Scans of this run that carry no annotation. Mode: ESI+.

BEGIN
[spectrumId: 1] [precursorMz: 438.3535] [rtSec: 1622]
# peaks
103.039 / 70.8
105.069 / 3.4
117.111 / 3.7
121.088 / 3.8
133.081 / 8.6
147.101 / 3.1
163.094 / 3.1
271.258 / 3.4
287.254 / 4.2
298.166 / 3.4
301.268 / 3.1
302.156 / 3.7
302.275 / 5.9
315.270 / 3.9
319.276 / 4.0
357.143 / 3.1
359.245 / 3.7
375.310 / 9.1
376.278 / 4.8
377.325 / 5.9
379.360 / 3.7
381.136 / 3.5
419.253 / 3.7
421.345 / 100.0
422.357 / 20.5
423.349 / 11.1
436.313 / 6.9
END

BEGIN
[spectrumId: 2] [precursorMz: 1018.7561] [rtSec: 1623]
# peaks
598.517 / 100.0
599.520 / 63.2
600.526 / 12.0
616.528 / 94.4
617.531 / 63.0
618.523 / 13.2
619.534 / 3.6
END

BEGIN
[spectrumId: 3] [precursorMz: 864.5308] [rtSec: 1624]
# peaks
105.068 / 100.0
106.069 / 34.0
109.085 / 11.0
123.112 / 19.5
134.082 / 11.7
265.160 / 15.4
329.189 / 25.1
386.846 / 11.5
388.212 / 11.3
391.306 / 9.7
424.286 / 10.6
478.271 / 26.2
511.327 / 18.6
551.368 / 11.3
584.015 / 10.8
599.508 / 34.4
600.525 / 19.9
601.526 / 17.7
616.532 / 32.5
617.521 / 48.7
618.533 / 43.3
619.488 / 13.6
743.480 / 11.3
744.437 / 29.7
848.500 / 28.3
849.553 / 57.6
850.552 / 32.0
864.541 / 14.9
END

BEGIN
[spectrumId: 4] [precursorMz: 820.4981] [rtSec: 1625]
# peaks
105.067 / 100.0
106.074 / 11.1
109.100 / 12.4
129.096 / 8.8
154.083 / 11.1
165.083 / 9.5
278.207 / 10.2
329.144 / 13.9
382.232 / 8.9
403.227 / 19.9
419.274 / 18.6
421.315 / 25.4
423.317 / 23.7
560.866 / 9.1
595.340 / 23.4
596.352 / 15.5
656.412 / 12.8
699.421 / 12.2
700.417 / 13.5
701.458 / 12.8
763.078 / 9.1
803.455 / 10.2
804.455 / 21.9
805.527 / 33.6
806.506 / 14.2
807.596 / 10.0
808.888 / 9.7
820.498 / 56.4
END

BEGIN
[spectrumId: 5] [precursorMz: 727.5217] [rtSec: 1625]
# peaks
102.060 / 7.4
112.080 / 4.3
116.062 / 4.5
117.090 / 8.5
130.038 / 7.1
283.263 / 10.3
301.113 / 5.4
344.251 / 100.0
345.255 / 6.4
361.251 / 5.6
379.288 / 10.7
384.279 / 21.1
411.202 / 4.7
419.224 / 5.9
425.218 / 12.1
483.330 / 6.4
497.354 / 68.4
498.355 / 32.3
514.251 / 5.7
537.483 / 15.0
610.439 / 32.7
611.448 / 17.8
613.437 / 5.1
667.133 / 5.1
709.532 / 6.6
710.511 / 9.2
724.570 / 16.7
725.583 / 54.7
END

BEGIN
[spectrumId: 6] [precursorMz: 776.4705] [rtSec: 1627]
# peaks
103.054 / 7.0
105.067 / 85.9
106.080 / 4.2
121.062 / 5.9
133.088 / 7.8
329.184 / 16.1
373.209 / 5.9
391.303 / 4.9
423.302 / 5.5
459.289 / 5.6
477.273 / 6.6
478.273 / 6.1
501.269 / 9.4
507.302 / 5.5
551.329 / 20.6
552.319 / 14.6
604.541 / 9.5
638.497 / 7.4
639.503 / 11.7
655.381 / 51.9
656.381 / 37.8
657.400 / 6.0
759.448 / 41.3
760.444 / 31.8
761.502 / 27.5
762.523 / 9.4
763.511 / 5.5
776.471 / 100.0
END

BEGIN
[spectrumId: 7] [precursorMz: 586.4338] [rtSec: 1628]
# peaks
101.055 / 47.3
111.059 / 40.5
117.089 / 100.0
118.084 / 39.7
133.086 / 67.2
143.108 / 36.6
211.158 / 36.6
262.090 / 35.1
269.191 / 38.9
270.210 / 47.3
284.167 / 46.6
308.296 / 77.1
311.236 / 41.2
325.216 / 38.2
325.310 / 48.1
349.091 / 45.0
349.247 / 78.6
385.316 / 54.2
407.296 / 74.8
424.321 / 42.7
427.288 / 62.6
483.350 / 43.5
501.247 / 44.3
550.824 / 36.6
552.385 / 42.7
569.346 / 42.7
571.447 / 58.8
584.420 / 71.8
END

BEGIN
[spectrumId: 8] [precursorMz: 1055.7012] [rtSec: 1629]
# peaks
326.240 / 7.5
328.194 / 13.9
354.227 / 11.0
356.241 / 73.5
357.244 / 14.6
441.272 / 33.4
442.274 / 6.8
459.279 / 6.5
467.311 / 16.4
469.326 / 72.5
470.331 / 19.1
572.364 / 9.8
582.411 / 24.2
583.413 / 6.4
671.431 / 8.1
679.462 / 6.5
681.475 / 26.2
682.479 / 10.9
685.449 / 65.8
686.448 / 26.1
695.493 / 6.9
699.463 / 7.9
909.583 / 7.6
1038.667 / 11.7
1039.663 / 8.2
1040.685 / 100.0
1041.684 / 49.3
1042.688 / 17.0
END

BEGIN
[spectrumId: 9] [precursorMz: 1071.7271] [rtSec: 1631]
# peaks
328.246 / 7.2
340.258 / 5.6
342.203 / 21.9
356.241 / 74.5
357.247 / 16.5
451.312 / 6.7
455.284 / 35.5
456.291 / 10.8
469.327 / 100.0
470.330 / 24.7
473.299 / 8.1
568.378 / 6.1
582.407 / 27.1
583.414 / 8.3
598.513 / 13.3
616.530 / 13.0
617.527 / 5.9
681.456 / 5.9
695.495 / 26.0
696.503 / 14.4
699.462 / 64.6
700.463 / 27.7
701.459 / 5.3
832.498 / 5.3
923.598 / 8.0
1054.696 / 87.3
1055.701 / 52.7
1056.707 / 19.9
END

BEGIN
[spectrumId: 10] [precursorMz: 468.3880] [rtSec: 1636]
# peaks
89.054 / 3.8
111.112 / 3.6
133.086 / 14.2
283.175 / 42.2
284.183 / 8.7
301.274 / 14.2
302.271 / 3.7
363.309 / 7.5
407.342 / 7.2
451.359 / 100.0
452.364 / 25.5
453.365 / 3.1
END

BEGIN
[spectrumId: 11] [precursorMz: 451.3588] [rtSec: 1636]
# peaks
91.046 / 36.0
105.079 / 48.0
136.121 / 31.2
152.072 / 41.6
279.215 / 48.8
280.164 / 54.4
291.284 / 47.2
295.271 / 40.0
302.140 / 45.6
308.190 / 32.0
311.241 / 35.2
315.137 / 40.8
327.309 / 32.8
334.267 / 38.4
336.834 / 41.6
345.140 / 37.6
345.282 / 48.8
359.181 / 33.6
392.225 / 34.4
417.295 / 31.2
419.224 / 36.0
432.335 / 32.0
434.347 / 32.8
436.318 / 34.4
436.421 / 41.6
437.345 / 36.0
448.358 / 32.0
449.263 / 100.0
END

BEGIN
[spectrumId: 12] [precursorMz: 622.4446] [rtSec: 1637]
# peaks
91.049 / 34.7
95.079 / 54.3
96.040 / 34.7
100.072 / 41.1
109.098 / 64.4
111.111 / 40.6
123.120 / 34.3
133.089 / 57.1
195.103 / 27.4
275.210 / 25.6
276.238 / 26.0
291.854 / 26.0
307.246 / 57.5
315.155 / 37.5
316.155 / 26.0
317.704 / 26.9
337.303 / 26.0
353.218 / 42.0
371.216 / 29.7
385.745 / 25.6
472.265 / 33.8
480.792 / 35.6
585.309 / 34.3
601.523 / 59.8
602.464 / 28.3
608.378 / 27.4
619.530 / 100.0
620.432 / 81.7
END

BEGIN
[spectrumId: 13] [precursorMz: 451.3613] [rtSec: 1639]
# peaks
91.034 / 29.4
107.083 / 37.2
134.102 / 27.1
135.124 / 25.6
147.068 / 30.2
160.129 / 34.9
271.238 / 38.8
292.238 / 30.2
303.235 / 27.1
314.264 / 27.9
315.238 / 46.5
316.143 / 26.3
316.247 / 34.1
329.255 / 25.6
331.324 / 31.8
353.106 / 37.2
357.317 / 37.2
375.267 / 38.8
379.287 / 30.2
380.216 / 34.1
399.339 / 34.9
400.363 / 25.6
411.325 / 41.9
414.311 / 32.6
415.306 / 29.4
419.398 / 26.3
436.404 / 32.6
449.287 / 100.0
END

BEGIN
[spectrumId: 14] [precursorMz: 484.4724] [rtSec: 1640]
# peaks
283.173 / 8.7
448.460 / 7.1
449.451 / 3.7
465.381 / 11.5
466.459 / 100.0
467.463 / 30.1
468.467 / 8.3
482.373 / 3.5
484.469 / 4.5
END

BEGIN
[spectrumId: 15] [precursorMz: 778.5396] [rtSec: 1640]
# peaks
95.085 / 7.5
105.064 / 8.0
123.104 / 7.8
254.100 / 7.3
304.115 / 7.2
327.164 / 8.2
345.233 / 8.5
357.162 / 7.8
379.326 / 7.7
381.278 / 8.2
422.347 / 7.5
436.339 / 14.8
439.247 / 9.4
463.049 / 7.2
501.262 / 7.8
502.275 / 9.9
556.383 / 7.2
568.468 / 9.0
638.502 / 14.0
639.513 / 14.6
640.481 / 9.0
642.389 / 9.7
674.459 / 7.8
708.535 / 12.4
739.325 / 8.7
761.515 / 36.6
763.521 / 26.2
778.539 / 100.0
END

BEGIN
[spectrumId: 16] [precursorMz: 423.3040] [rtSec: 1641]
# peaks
89.051 / 3.2
97.098 / 4.7
107.077 / 4.3
133.086 / 13.2
301.273 / 3.3
351.297 / 3.8
363.299 / 7.1
407.335 / 100.0
408.339 / 26.1
423.308 / 84.0
END

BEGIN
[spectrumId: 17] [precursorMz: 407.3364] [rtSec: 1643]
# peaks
98.057 / 6.9
105.065 / 7.6
119.081 / 12.9
251.116 / 5.6
270.034 / 9.0
270.149 / 5.3
272.727 / 6.5
278.110 / 6.0
290.224 / 6.3
305.236 / 4.6
317.337 / 4.2
321.281 / 4.2
331.225 / 7.6
351.325 / 6.5
353.269 / 3.9
354.235 / 6.2
354.329 / 8.1
358.293 / 8.3
367.187 / 7.7
371.272 / 5.5
373.239 / 3.9
376.316 / 4.6
389.312 / 7.0
390.310 / 4.9
391.252 / 5.1
404.361 / 4.8
405.112 / 5.5
405.293 / 100.0
END

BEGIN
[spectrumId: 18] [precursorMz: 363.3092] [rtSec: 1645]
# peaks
93.051 / 9.8
95.076 / 23.8
96.977 / 8.5
109.102 / 32.3
111.108 / 23.8
133.080 / 23.8
204.117 / 16.5
213.228 / 29.3
255.093 / 20.1
257.227 / 28.0
268.262 / 22.0
270.112 / 29.3
289.242 / 14.6
293.174 / 18.3
301.155 / 19.5
305.223 / 17.1
306.186 / 7.3
311.230 / 17.1
315.212 / 20.1
315.325 / 5.5
344.334 / 22.0
345.166 / 19.5
346.188 / 17.1
347.295 / 18.9
360.840 / 11.6
361.267 / 100.0
END

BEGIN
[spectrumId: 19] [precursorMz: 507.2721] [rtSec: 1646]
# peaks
91.057 / 2.5
107.090 / 4.2
121.101 / 2.7
132.040 / 2.0
149.097 / 2.7
256.249 / 2.1
261.028 / 2.4
270.316 / 3.6
278.093 / 1.9
298.345 / 2.1
340.332 / 2.3
355.251 / 2.2
358.212 / 1.9
363.133 / 2.9
367.299 / 2.0
370.233 / 2.6
373.103 / 4.0
410.314 / 2.5
417.336 / 1.9
437.330 / 2.1
445.318 / 2.2
455.321 / 2.5
457.349 / 2.1
458.312 / 1.9
471.308 / 3.8
473.308 / 1.9
505.333 / 7.9
507.272 / 100.0
END

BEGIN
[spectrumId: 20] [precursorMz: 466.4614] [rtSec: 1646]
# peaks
94.063 / 8.7
105.062 / 22.7
113.045 / 8.4
120.043 / 9.6
133.079 / 18.0
269.245 / 8.4
272.143 / 10.0
275.181 / 8.9
278.229 / 12.0
283.174 / 65.3
288.057 / 10.2
321.139 / 10.0
329.158 / 14.9
340.263 / 11.3
391.229 / 12.4
397.291 / 8.9
407.348 / 11.3
427.039 / 9.6
429.324 / 10.2
435.343 / 9.3
446.338 / 10.0
447.190 / 8.9
447.308 / 9.1
448.439 / 19.6
451.362 / 100.0
452.125 / 11.3
464.314 / 24.7
466.456 / 95.1
END

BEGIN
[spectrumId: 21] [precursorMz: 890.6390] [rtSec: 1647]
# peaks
101.058 / 61.1
102.061 / 45.4
117.064 / 44.4
295.193 / 39.8
300.231 / 46.3
333.209 / 38.9
365.184 / 41.7
407.364 / 38.0
418.119 / 39.8
423.324 / 46.3
444.891 / 35.2
448.471 / 32.4
455.295 / 47.2
463.323 / 44.4
465.276 / 51.9
466.453 / 87.1
480.297 / 40.7
484.465 / 60.2
488.158 / 36.1
507.264 / 100.0
508.302 / 43.5
525.125 / 34.3
635.410 / 34.3
675.655 / 41.7
693.364 / 32.4
743.788 / 38.9
749.437 / 36.1
874.594 / 35.2
END

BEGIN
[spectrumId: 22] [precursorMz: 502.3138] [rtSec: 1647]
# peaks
91.049 / 24.6
93.075 / 9.5
104.062 / 13.9
105.070 / 26.9
111.045 / 13.4
126.096 / 6.5
128.073 / 4.9
129.059 / 5.5
133.099 / 100.0
149.087 / 9.7
171.094 / 10.6
257.188 / 5.7
278.094 / 5.3
294.241 / 4.8
306.145 / 5.5
335.138 / 5.6
337.203 / 13.2
339.241 / 5.0
356.286 / 5.5
444.350 / 5.3
460.107 / 6.5
465.301 / 6.3
467.325 / 9.6
483.317 / 6.7
484.305 / 7.0
485.310 / 8.3
486.277 / 5.6
500.362 / 6.6
END

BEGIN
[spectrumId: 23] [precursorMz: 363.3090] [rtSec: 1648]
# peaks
91.055 / 9.6
99.006 / 8.5
119.102 / 8.5
120.043 / 14.2
122.058 / 7.3
133.100 / 14.7
251.980 / 5.5
258.021 / 8.3
269.165 / 8.0
279.166 / 8.0
287.143 / 8.5
296.198 / 5.3
302.282 / 5.5
304.167 / 8.7
310.137 / 9.4
319.293 / 6.4
320.869 / 4.4
321.026 / 7.3
322.181 / 8.7
326.267 / 5.7
329.260 / 5.0
345.167 / 13.8
346.278 / 15.6
347.164 / 6.0
347.298 / 10.3
348.176 / 11.5
361.015 / 4.1
361.268 / 100.0
END

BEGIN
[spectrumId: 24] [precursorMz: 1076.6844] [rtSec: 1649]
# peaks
356.243 / 0.6
358.235 / 0.6
466.452 / 0.6
470.326 / 0.6
471.337 / 1.2
477.263 / 0.8
608.357 / 1.1
662.401 / 0.6
689.481 / 0.8
700.478 / 0.8
702.467 / 1.5
721.440 / 9.0
722.444 / 5.5
723.475 / 0.8
734.486 / 0.7
744.540 / 0.6
760.535 / 0.6
832.507 / 7.6
832.760 / 0.6
833.505 / 4.4
963.591 / 3.8
964.593 / 1.8
965.597 / 0.9
1056.710 / 0.8
1057.723 / 1.0
1058.689 / 0.7
1059.701 / 0.6
1076.679 / 100.0
END

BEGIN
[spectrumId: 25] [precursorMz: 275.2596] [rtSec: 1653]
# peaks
107.068 / 100.0
130.065 / 23.2
144.102 / 54.7
185.065 / 36.8
212.231 / 9.5
273.179 / 71.6
END

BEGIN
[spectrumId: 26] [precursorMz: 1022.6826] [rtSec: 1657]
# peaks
282.182 / 4.5
328.245 / 5.5
342.202 / 4.1
356.241 / 36.5
357.239 / 7.1
395.265 / 9.4
396.267 / 3.5
441.273 / 6.1
469.327 / 14.8
470.323 / 5.6
554.352 / 13.2
555.358 / 6.4
582.410 / 6.7
667.438 / 100.0
668.445 / 50.5
669.442 / 12.2
681.477 / 16.4
682.483 / 10.4
END

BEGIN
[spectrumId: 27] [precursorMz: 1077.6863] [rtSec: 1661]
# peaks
463.256 / 0.9
484.352 / 1.2
485.355 / 0.8
594.349 / 2.3
595.367 / 0.8
597.435 / 0.8
686.466 / 0.8
687.463 / 0.9
688.448 / 1.0
689.468 / 1.1
707.433 / 10.8
708.434 / 4.6
709.444 / 0.9
735.489 / 0.9
760.528 / 1.0
832.506 / 11.7
833.511 / 3.6
834.509 / 1.9
850.507 / 0.9
878.476 / 1.1
963.591 / 5.5
964.603 / 3.6
965.604 / 1.0
1057.715 / 1.6
1058.701 / 3.5
1059.703 / 1.0
1075.984 / 1.0
1077.682 / 100.0
END

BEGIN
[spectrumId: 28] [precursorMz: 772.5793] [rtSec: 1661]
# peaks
79.052 / 2.5
99.077 / 4.3
124.829 / 3.2
245.233 / 4.4
291.211 / 4.4
293.095 / 2.9
331.246 / 4.9
349.247 / 6.0
363.189 / 2.6
366.271 / 3.0
394.443 / 2.8
425.315 / 5.3
426.322 / 2.6
447.522 / 3.2
468.357 / 2.8
483.367 / 2.7
484.335 / 2.9
582.396 / 3.8
603.532 / 15.0
619.241 / 4.1
679.913 / 3.2
721.596 / 3.2
724.296 / 2.8
747.149 / 2.6
755.536 / 12.5
756.523 / 6.3
757.499 / 2.6
772.572 / 100.0
END

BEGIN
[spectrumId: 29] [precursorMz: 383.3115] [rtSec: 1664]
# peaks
91.047 / 49.5
109.054 / 27.8
109.116 / 45.3
113.056 / 39.2
250.161 / 33.0
268.176 / 30.9
269.109 / 41.2
278.221 / 63.9
290.267 / 33.0
291.223 / 44.3
292.242 / 43.3
293.176 / 44.3
295.235 / 96.9
296.218 / 35.1
315.036 / 29.9
319.056 / 27.8
322.177 / 27.8
324.320 / 48.5
329.297 / 36.1
331.246 / 42.3
344.196 / 30.9
364.309 / 41.2
365.310 / 100.0
366.228 / 79.4
366.327 / 80.4
367.358 / 41.2
368.343 / 42.3
381.256 / 35.1
END

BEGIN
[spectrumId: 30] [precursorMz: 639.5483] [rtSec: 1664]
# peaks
91.053 / 0.7
96.048 / 1.0
108.087 / 0.6
109.070 / 0.6
111.089 / 7.0
117.090 / 1.5
151.072 / 0.7
271.120 / 0.7
273.142 / 0.7
278.099 / 1.3
295.684 / 0.9
357.118 / 0.6
371.242 / 1.4
373.110 / 0.8
384.168 / 0.6
385.107 / 0.8
425.332 / 0.6
429.500 / 0.7
482.340 / 0.7
497.435 / 0.6
603.390 / 0.7
616.031 / 0.6
625.478 / 0.7
636.328 / 0.9
636.519 / 1.3
637.192 / 0.9
637.524 / 2.3
639.542 / 100.0
END

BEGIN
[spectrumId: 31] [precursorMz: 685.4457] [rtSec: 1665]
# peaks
99.075 / 34.3
107.091 / 37.2
189.121 / 35.7
273.170 / 25.0
278.111 / 37.2
281.191 / 25.0
283.247 / 26.4
302.114 / 33.6
303.131 / 25.7
315.080 / 32.1
325.298 / 31.4
346.191 / 36.4
357.232 / 25.7
423.312 / 30.0
431.127 / 26.4
435.313 / 27.9
443.249 / 27.1
463.272 / 27.9
523.202 / 30.0
550.544 / 27.1
612.437 / 26.4
617.379 / 29.3
631.458 / 29.3
632.471 / 27.1
647.341 / 26.4
650.429 / 26.4
682.588 / 55.0
683.554 / 100.0
END

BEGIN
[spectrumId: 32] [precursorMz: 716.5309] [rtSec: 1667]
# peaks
103.036 / 34.5
109.096 / 4.2
121.082 / 3.8
133.088 / 5.1
309.176 / 6.1
367.189 / 4.1
415.272 / 3.6
424.297 / 4.2
429.173 / 3.6
471.317 / 4.0
473.251 / 7.3
499.273 / 5.6
507.380 / 7.1
517.280 / 100.0
517.434 / 6.1
518.288 / 16.5
522.426 / 4.7
555.827 / 4.7
614.512 / 6.2
628.518 / 5.6
696.563 / 4.0
697.531 / 4.4
698.568 / 68.1
699.238 / 4.5
699.569 / 42.0
700.564 / 13.3
701.543 / 3.8
714.528 / 4.6
END

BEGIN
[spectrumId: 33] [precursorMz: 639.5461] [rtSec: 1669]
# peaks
109.092 / 0.8
111.095 / 2.9
112.084 / 0.9
363.279 / 0.5
439.320 / 0.7
459.345 / 0.5
508.334 / 0.5
623.511 / 0.6
624.548 / 0.6
635.812 / 0.6
636.076 / 0.7
636.522 / 2.3
637.522 / 1.3
639.544 / 100.0
END

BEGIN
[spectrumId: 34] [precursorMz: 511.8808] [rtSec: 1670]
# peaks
95.082 / 25.4
105.071 / 100.0
109.100 / 17.2
111.061 / 17.5
119.086 / 29.1
123.107 / 19.4
133.090 / 26.9
210.261 / 16.4
280.191 / 17.2
293.088 / 17.9
311.280 / 25.4
323.204 / 22.0
327.191 / 42.9
328.197 / 23.5
336.281 / 16.4
354.232 / 15.7
368.242 / 16.4
393.147 / 23.5
396.282 / 17.5
409.308 / 15.3
415.242 / 18.7
419.274 / 16.0
457.280 / 22.0
495.383 / 53.7
497.371 / 26.5
503.324 / 23.5
509.539 / 49.2
510.277 / 44.0
END

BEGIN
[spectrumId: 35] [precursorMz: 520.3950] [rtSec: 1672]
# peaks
95.086 / 13.2
109.063 / 9.9
115.074 / 16.9
117.086 / 83.3
135.114 / 9.5
175.142 / 14.1
270.076 / 100.0
288.087 / 88.6
291.211 / 65.5
330.131 / 11.8
344.063 / 16.2
349.261 / 33.5
349.388 / 9.2
369.364 / 10.7
404.130 / 21.8
407.294 / 25.6
408.299 / 14.8
423.327 / 14.4
429.286 / 8.7
446.179 / 8.5
459.328 / 12.5
465.327 / 10.9
466.342 / 9.9
483.356 / 19.9
486.350 / 13.3
498.356 / 8.7
504.298 / 13.7
518.429 / 14.3
END

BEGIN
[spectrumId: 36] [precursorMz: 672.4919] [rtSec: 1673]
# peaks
103.038 / 21.6
131.072 / 3.8
133.079 / 3.3
147.098 / 3.2
323.164 / 3.2
358.148 / 3.9
367.198 / 2.4
423.313 / 4.8
424.324 / 2.8
427.254 / 2.3
429.248 / 5.0
433.334 / 2.5
455.255 / 2.8
473.256 / 76.0
474.254 / 17.3
475.252 / 3.1
478.253 / 2.7
546.481 / 10.7
547.491 / 3.4
617.416 / 2.3
654.350 / 2.8
655.491 / 3.5
656.530 / 2.7
657.431 / 4.0
669.544 / 3.0
670.563 / 5.9
672.491 / 100.0
END

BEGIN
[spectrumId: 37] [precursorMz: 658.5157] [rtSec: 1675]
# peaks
100.072 / 6.5
105.068 / 4.7
117.087 / 12.3
133.092 / 5.7
292.228 / 3.6
309.187 / 6.9
315.291 / 12.6
339.253 / 4.5
340.246 / 3.0
353.210 / 3.2
371.233 / 3.7
416.223 / 3.2
459.277 / 81.7
460.277 / 15.2
461.287 / 3.8
562.506 / 4.0
580.493 / 3.4
581.505 / 4.7
638.491 / 3.0
640.525 / 86.9
641.504 / 55.5
642.503 / 15.5
643.459 / 6.1
645.460 / 3.2
655.559 / 5.2
656.514 / 7.5
656.776 / 3.1
658.511 / 100.0
END

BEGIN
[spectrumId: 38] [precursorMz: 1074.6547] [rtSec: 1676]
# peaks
328.183 / 10.6
370.259 / 47.5
371.261 / 30.2
441.267 / 22.7
442.271 / 16.8
483.339 / 52.2
484.344 / 46.5
596.421 / 14.9
597.430 / 14.1
685.444 / 43.5
686.450 / 56.9
687.448 / 17.3
695.493 / 9.9
696.495 / 21.6
707.430 / 38.2
708.429 / 11.4
832.498 / 28.2
833.508 / 12.0
836.475 / 23.7
837.468 / 9.9
924.609 / 8.3
963.602 / 18.8
964.597 / 8.7
1054.691 / 14.5
1055.701 / 100.0
1056.704 / 56.3
1057.705 / 16.0
1074.670 / 45.9
END

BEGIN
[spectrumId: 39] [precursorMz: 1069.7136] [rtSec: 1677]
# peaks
326.244 / 5.5
328.186 / 16.7
342.243 / 5.2
368.242 / 8.4
370.257 / 70.2
371.259 / 12.9
441.269 / 35.4
442.274 / 7.8
459.276 / 9.0
481.327 / 12.0
483.341 / 78.7
484.342 / 20.5
554.351 / 7.4
572.365 / 7.6
596.425 / 25.5
597.428 / 8.9
685.447 / 74.6
686.449 / 25.1
687.450 / 4.5
695.492 / 26.2
696.502 / 9.5
923.604 / 9.0
1036.684 / 5.6
1052.679 / 8.7
1053.684 / 5.9
1054.698 / 100.0
1055.700 / 56.8
1056.702 / 16.7
END

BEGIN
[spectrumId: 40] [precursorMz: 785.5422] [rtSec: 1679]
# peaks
97.098 / 11.1
133.084 / 17.1
265.160 / 21.4
285.281 / 59.3
289.161 / 17.1
295.178 / 10.7
296.193 / 12.3
305.731 / 11.3
309.205 / 14.7
311.254 / 14.9
315.160 / 11.5
318.208 / 12.9
327.220 / 10.9
327.762 / 31.7
330.300 / 15.7
362.229 / 11.3
397.226 / 12.7
540.435 / 10.9
541.740 / 11.9
610.363 / 12.9
663.401 / 12.7
768.567 / 11.9
770.485 / 11.5
777.032 / 24.4
777.258 / 13.9
777.500 / 17.9
778.061 / 13.3
785.548 / 100.0
END

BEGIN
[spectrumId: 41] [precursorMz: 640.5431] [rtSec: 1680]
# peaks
107.081 / 1.3
109.112 / 0.8
111.092 / 3.3
112.082 / 1.8
117.093 / 0.7
118.105 / 0.9
270.033 / 0.6
273.157 / 0.6
279.112 / 0.6
283.260 / 1.2
288.048 / 0.6
317.118 / 0.9
327.183 / 0.9
335.181 / 0.7
363.126 / 0.6
377.922 / 0.7
391.313 / 6.3
392.317 / 0.8
431.425 / 0.8
517.278 / 0.8
539.739 / 0.6
606.424 / 0.8
611.234 / 0.6
637.079 / 0.7
637.529 / 1.3
638.488 / 2.0
638.970 / 0.6
640.541 / 100.0
END

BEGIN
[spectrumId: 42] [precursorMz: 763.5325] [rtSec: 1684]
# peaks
133.083 / 4.9
285.277 / 4.1
329.308 / 3.2
349.767 / 3.5
391.318 / 100.0
392.320 / 94.3
393.322 / 34.3
394.318 / 3.4
407.306 / 3.9
760.556 / 3.6
761.555 / 6.0
763.532 / 22.6
END

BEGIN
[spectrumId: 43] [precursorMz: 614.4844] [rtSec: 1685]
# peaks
107.089 / 3.6
112.076 / 3.2
117.089 / 7.6
130.040 / 7.0
133.085 / 5.9
283.171 / 5.1
291.224 / 4.2
309.190 / 4.7
327.207 / 5.2
353.212 / 4.8
371.222 / 4.1
373.242 / 4.0
415.252 / 100.0
416.252 / 20.8
597.454 / 44.6
598.502 / 28.3
599.525 / 12.2
611.518 / 7.7
612.317 / 3.4
612.516 / 8.2
614.482 / 73.2
END

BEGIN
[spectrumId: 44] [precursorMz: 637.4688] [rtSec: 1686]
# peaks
107.035 / 14.8
111.090 / 17.5
117.085 / 70.1
255.083 / 17.3
257.128 / 13.7
270.702 / 19.8
277.188 / 15.6
278.098 / 15.0
279.110 / 19.5
283.263 / 24.3
285.102 / 13.5
291.220 / 29.9
349.261 / 41.8
363.285 / 15.0
391.317 / 100.0
407.301 / 40.8
409.366 / 15.8
439.261 / 24.7
457.272 / 22.0
458.282 / 24.9
465.335 / 37.8
485.327 / 14.8
603.373 / 23.3
618.432 / 14.8
620.451 / 14.5
634.404 / 22.7
635.405 / 78.0
637.476 / 41.6
END

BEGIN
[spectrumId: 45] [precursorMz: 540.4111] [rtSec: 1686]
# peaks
95.080 / 5.0
103.036 / 21.4
107.087 / 4.9
109.097 / 4.9
292.056 / 16.6
295.176 / 8.7
296.176 / 5.1
323.176 / 9.2
324.174 / 5.9
327.190 / 14.5
341.179 / 100.0
342.178 / 16.0
391.297 / 6.5
407.303 / 7.0
426.115 / 8.8
469.302 / 6.3
487.319 / 7.3
488.327 / 5.3
505.329 / 20.5
506.342 / 9.0
507.353 / 5.8
515.401 / 5.1
523.421 / 9.4
524.422 / 5.0
525.392 / 14.0
537.577 / 19.4
538.360 / 8.2
538.585 / 62.1
END

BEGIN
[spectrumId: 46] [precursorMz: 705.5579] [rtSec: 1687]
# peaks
133.085 / 0.9
338.100 / 1.5
357.147 / 1.0
391.314 / 0.9
503.306 / 0.9
504.306 / 0.6
623.506 / 0.7
625.525 / 0.5
626.542 / 0.6
678.496 / 1.1
685.524 / 0.6
702.536 / 2.1
703.541 / 3.5
705.555 / 100.0
END

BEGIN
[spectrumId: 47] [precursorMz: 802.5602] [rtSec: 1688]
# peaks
122.094 / 1.0
131.085 / 1.1
274.105 / 2.6
281.691 / 1.1
391.302 / 5.0
392.318 / 4.9
393.330 / 1.9
399.265 / 1.1
401.334 / 1.2
403.308 / 1.1
417.312 / 1.3
435.341 / 6.3
436.332 / 3.3
459.302 / 1.2
461.351 / 1.7
463.515 / 1.1
637.525 / 1.7
640.772 / 1.2
651.560 / 2.0
652.524 / 3.0
653.553 / 1.9
720.429 / 1.1
722.807 / 1.2
763.292 / 1.1
785.547 / 1.4
787.529 / 2.9
788.519 / 1.2
802.553 / 100.0
END

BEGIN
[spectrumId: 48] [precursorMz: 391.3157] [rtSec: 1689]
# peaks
96.038 / 0.8
97.058 / 0.6
103.046 / 0.6
122.062 / 1.3
182.086 / 0.6
255.167 / 0.6
291.296 / 0.8
333.312 / 0.6
342.200 / 0.6
352.325 / 0.5
357.257 / 0.9
362.217 / 0.6
373.301 / 0.9
389.277 / 0.9
391.318 / 100.0
END

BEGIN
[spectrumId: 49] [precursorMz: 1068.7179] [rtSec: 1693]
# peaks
342.208 / 20.6
356.241 / 6.5
360.213 / 7.5
370.258 / 100.0
371.263 / 18.7
441.273 / 12.4
455.283 / 24.3
456.287 / 5.8
465.328 / 5.9
469.328 / 14.6
473.291 / 6.6
483.341 / 79.2
484.344 / 24.4
586.379 / 6.4
596.431 / 20.3
597.419 / 5.8
685.447 / 18.2
686.456 / 6.9
699.461 / 80.0
700.467 / 36.0
701.476 / 7.3
709.510 / 34.8
710.510 / 16.7
937.612 / 11.0
938.615 / 7.3
1054.700 / 29.8
1055.699 / 13.2
1068.715 / 45.5
END

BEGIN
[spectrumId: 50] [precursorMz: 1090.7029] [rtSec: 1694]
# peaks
342.216 / 0.8
370.260 / 2.4
456.296 / 1.8
484.351 / 1.8
485.335 / 1.1
486.356 / 0.6
596.423 / 1.1
597.424 / 0.9
608.358 / 1.7
634.316 / 0.7
699.455 / 0.7
700.457 / 1.0
701.462 / 1.9
712.523 / 0.8
721.446 / 8.2
722.458 / 2.8
774.534 / 1.1
846.519 / 7.4
847.516 / 2.7
848.520 / 1.1
850.449 / 0.7
864.540 / 0.9
977.605 / 4.2
978.619 / 1.9
1070.725 / 1.9
1071.721 / 2.0
1073.691 / 0.7
1090.697 / 100.0
END

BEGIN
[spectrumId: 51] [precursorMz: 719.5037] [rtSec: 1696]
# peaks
133.087 / 22.7
252.168 / 10.0
265.169 / 16.3
283.183 / 11.7
285.278 / 28.8
295.685 / 9.7
305.742 / 10.6
309.179 / 9.4
311.203 / 9.5
327.202 / 13.2
327.767 / 13.8
328.260 / 14.5
329.299 / 21.7
336.207 / 9.1
349.779 / 16.7
351.286 / 16.5
353.209 / 10.6
371.789 / 10.0
397.250 / 22.0
407.308 / 26.8
569.388 / 11.0
613.360 / 9.8
710.984 / 37.1
711.500 / 31.1
712.013 / 9.2
716.527 / 21.2
717.462 / 17.6
719.493 / 100.0
END

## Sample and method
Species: Streptomyces
Acquired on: micrOTOF-Q II
Sample: setting: deep sea; extract: ethyl acetate; medium: A1 liquid medium; method: C18 reverse phase, ESI positive, micrOTOF-Q II; material: bacterial culture extract; insecticidal activity class: C
Project: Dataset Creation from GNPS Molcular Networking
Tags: Marine, Bacteria
Accession: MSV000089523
